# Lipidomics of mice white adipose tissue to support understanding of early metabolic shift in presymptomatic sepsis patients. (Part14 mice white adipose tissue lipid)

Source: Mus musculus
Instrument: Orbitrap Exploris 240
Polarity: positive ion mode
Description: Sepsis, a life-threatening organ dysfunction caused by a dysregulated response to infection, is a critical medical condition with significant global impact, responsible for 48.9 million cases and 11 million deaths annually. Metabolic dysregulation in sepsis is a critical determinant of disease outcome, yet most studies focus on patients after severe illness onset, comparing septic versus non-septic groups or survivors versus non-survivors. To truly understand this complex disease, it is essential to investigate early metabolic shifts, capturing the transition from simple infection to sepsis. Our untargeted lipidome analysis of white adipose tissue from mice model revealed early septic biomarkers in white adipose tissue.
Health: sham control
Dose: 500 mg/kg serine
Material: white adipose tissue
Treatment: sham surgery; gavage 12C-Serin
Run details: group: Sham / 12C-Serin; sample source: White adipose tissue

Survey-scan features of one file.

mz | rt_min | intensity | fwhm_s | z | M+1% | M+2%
566.551 | 13.00 | 2.4e5 | 10 | 1 | 47 | -
548.540 | 13.01 | 1.6e5 | 9 | 1 | 38 | -
697.480 | 13.05 | 6.3e5 | 7 | 1 | 52 | -
1005.166 | 13.05 | 5.0e5 | 6 | - | - | -
1026.283 | 13.06 | 9.3e5 | 6 | 1 | 87 | 89
1006.167 | 13.06 | 5.3e5 | 6 | 1 | 97 | 55
991.185 | 13.06 | 4.5e5 | 6 | 1 | 57 | -
990.191 | 13.06 | 3.8e5 | 5 | - | - | -
989.186 | 13.06 | 3.7e5 | 4 | - | - | -
650.535 | 13.06 | 3.5e5 | 7 | 1 | 44 | -
681.511 | 13.07 | 8.8e5 | 5 | 1 | 51 | -
718.599 | 13.07 | 6.3e5 | 6 | 1 | 45 | -
685.436 | 13.07 | 2.1e5 | 9 | - | - | -
710.519 | 13.07 | 1.8e5 | 3 | - | - | -
704.583 | 13.08 | 1.1e6 | 5 | 1 | 45 | 19
732.614 | 13.08 | 8.2e5 | 7 | 1 | 61 | -
1072.234 | 13.08 | 5.2e5 | 5 | 1 | 98 | 106
1086.248 | 13.08 | 3.2e5 | 3 | 1 | 89 | 86
691.528 | 13.08 | 2.9e5 | 4 | - | - | -
1011.250 | 13.08 | 2.8e5 | 3 | - | - | -
707.498 | 13.08 | 1.9e5 | 4 | - | - | -
877.158 | 13.08 | 1.9e5 | 4 | - | - | -
864.525 | 13.08 | 1.8e5 | 5 | - | - | -
686.573 | 13.09 | 6.6e5 | 5 | 1 | 40 | -
969.209 | 13.09 | 4.6e5 | 7 | 1 | 68 | 60
1045.296 | 13.09 | 3.1e5 | 7 | - | - | -
751.558 | 13.09 | 2.4e5 | 4 | - | - | -
878.160 | 13.09 | 2.0e5 | 5 | - | - | -
780.071 | 13.09 | 1.9e5 | 3 | - | - | -
725.530 | 13.09 | 1.7e5 | 3 | - | - | -
856.304 | 13.09 | 1.7e5 | 5 | - | - | -
864.635 | 13.09 | 1.5e5 | 5 | - | - | -
908.239 | 13.11 | 1.2e6 | 5 | - | - | -
910.238 | 13.11 | 8.6e5 | 5 | 1 | 59 | -
1104.264 | 13.11 | 6.2e5 | 6 | 1 | 40 | -
967.211 | 13.11 | 5.0e5 | 7 | - | - | -
753.055 | 13.11 | 4.1e5 | 3 | - | - | -
814.634 | 13.11 | 3.9e5 | 7 | - | - | -
482.405 | 13.11 | 3.9e5 | 8 | - | - | -
643.484 | 13.11 | 3.2e5 | 4 | - | - | -
749.549 | 13.11 | 2.6e5 | 7 | - | - | -
803.588 | 13.11 | 2.4e5 | 7 | - | - | -
350.254 | 13.11 | 2.4e5 | 3 | - | - | -
659.506 | 13.11 | 2.3e5 | 5 | - | - | -
339.290 | 13.11 | 1.8e5 | 3 | - | - | -
810.601 | 13.12 | 3.8e5 | 3 | - | - | -
805.591 | 13.12 | 3.0e5 | 4 | - | - | -
694.561 | 13.12 | 2.8e5 | 3 | - | - | -
716.438 | 13.12 | 2.4e5 | 8 | - | - | -
514.395 | 13.12 | 2.3e5 | 7 | - | - | -
396.332 | 13.12 | 2.0e5 | 5 | - | - | -
658.510 | 13.12 | 2.0e5 | 6 | - | - | -
666.603 | 13.13 | 1.8e6 | 5 | 1 | 62 | 12
1193.316 | 13.13 | 7.3e5 | 5 | 1 | 45 | -
724.533 | 13.13 | 5.9e5 | 4 | - | - | -
696.576 | 13.13 | 5.2e5 | 4 | - | - | -
1138.252 | 13.13 | 5.1e5 | 5 | 1 | 53 | -
654.547 | 13.13 | 4.7e5 | 4 | - | - | -
1254.189 | 13.13 | 4.3e5 | 3 | - | - | -
624.557 | 13.13 | 4.2e5 | 3 | - | - | -
1001.286 | 13.13 | 3.5e5 | 5 | - | - | -
785.653 | 13.13 | 3.4e5 | 5 | - | - | -
776.572 | 13.13 | 3.4e5 | 5 | - | - | -
1313.251 | 13.13 | 3.3e5 | 4 | - | - | -
510.524 | 13.13 | 3.0e5 | 3 | - | - | -
789.245 | 13.13 | 3.0e5 | 4 | - | - | -
1010.253 | 13.13 | 2.1e5 | 6 | - | - | -
677.466 | 13.14 | 1.5e6 | 5 | 1 | 38 | -
338.277 | 13.14 | 9.4e5 | 3 | - | - | -
745.454 | 13.14 | 8.2e5 | 4 | 1 | 45 | -
673.455 | 13.14 | 3.9e5 | 4 | - | - | -
701.527 | 13.14 | 3.5e5 | 5 | 1 | 72 | -
665.460 | 13.14 | 3.5e5 | 5 | - | - | -
1257.188 | 13.14 | 3.3e5 | 3 | - | - | -
274.274 | 13.14 | 2.6e5 | 11 | - | - | -
426.342 | 13.14 | 2.4e5 | 7 | - | - | -
1212.015 | 13.14 | 2.4e5 | 3 | - | - | -
716.527 | 13.15 | 5.5e5 | 6 | - | - | -
671.173 | 13.15 | 5.3e5 | 3 | - | - | -
836.256 | 13.15 | 4.5e5 | 4 | - | - | -
807.592 | 13.15 | 4.4e5 | 4 | - | - | -
1059.257 | 13.15 | 4.3e5 | 5 | 1 | 73 | -
1311.251 | 13.15 | 4.1e5 | 4 | - | - | -
662.496 | 13.15 | 3.6e5 | 4 | - | - | -
651.145 | 13.16 | 1.2e6 | 3 | - | - | -
778.575 | 13.16 | 9.0e5 | 3 | - | - | -
1234.017 | 13.18 | 1.9e6 | 3 | 1 | 110 | -
1194.221 | 13.18 | 1.7e6 | 26 | - | - | -
750.552 | 13.18 | 1.0e6 | 3 | - | - | -
847.620 | 13.18 | 7.4e5 | 3 | - | - | -
268.979 | 13.19 | 1.4e6 | 4 | - | - | -
285.010 | 13.19 | 1.4e6 | 4 | - | - | -
799.961 | 13.19 | 1.2e6 | 4 | - | - | -
268.331 | 13.19 | 1.1e6 | 3 | - | - | -
770.565 | 13.19 | 9.2e5 | 8 | - | - | -
268.580 | 13.19 | 9.1e5 | 3 | - | - | -
774.568 | 13.19 | 9.0e5 | 12 | - | - | -
765.063 | 13.19 | 8.4e5 | 10 | - | - | -
781.698 | 13.19 | 7.9e5 | 8 | - | - | -
445.120 | 13.19 | 7.2e5 | 5 | - | - | -
